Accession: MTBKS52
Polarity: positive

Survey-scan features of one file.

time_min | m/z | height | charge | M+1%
14.65 | 659.236 | 2.5e2 | 1 | 45
14.65 | 682.304 | 1.5e2 | - | -
14.65 | 541.148 | 1.4e2 | - | -
14.65 | 737.301 | 1.4e2 | - | -
14.65 | 637.251 | 1.0e3 | 1 | 38
14.66 | 654.276 | 1.8e2 | 1 | 35
14.67 | 449.229 | 8.8e1 | - | -
14.76 | 467.237 | 1.0e2 | - | -
14.77 | 541.159 | 1.7e2 | - | -
14.78 | 467.246 | 1.0e2 | 1 | 27
14.81 | 313.257 | 3.7e2 | - | -
14.87 | 282.267 | 2.3e2 | 1 | 24
14.95 | 314.261 | 9.1e1 | - | -
14.99 | 376.294 | 2.9e2 | 1 | 29
14.99 | 337.148 | 2.9e2 | 1 | 21
14.99 | 354.316 | 2.3e2 | 1 | 27
15.00 | 336.306 | 1.4e2 | - | -
15.09 | 141.982 | 1.1e2 | - | -
15.10 | 308.280 | 1.1e2 | 1 | 24
15.14 | 243.876 | 8.7e1 | - | -
15.15 | 139.989 | 2.2e2 | - | -
15.15 | 508.234 | 1.1e2 | - | -
15.16 | 184.982 | 1.2e2 | - | -
15.16 | 112.520 | 9.8e1 | - | -
15.17 | 112.017 | 4.5e2 | - | -
15.18 | 507.231 | 3.9e2 | - | -
15.19 | 113.018 | 9.7e1 | - | -
15.20 | 541.168 | 1.1e2 | - | -
15.21 | 591.214 | 1.3e2 | - | -
15.22 | 111.523 | 1.5e2 | - | -
15.22 | 141.984 | 9.6e1 | - | -
15.24 | 111.018 | 8.0e2 | - | -
15.24 | 100.512 | 2.2e2 | - | -
15.25 | 140.995 | 8.9e1 | - | -
15.27 | 589.192 | 8.8e1 | 1 | 42
15.28 | 143.961 | 1.2e2 | - | -
15.30 | 371.081 | 9.8e1 | 1 | 38
15.31 | 593.223 | 2.2e3 | 1 | 41
15.31 | 559.088 | 2.2e2 | 1 | 53
15.31 | 560.088 | 1.2e2 | - | -
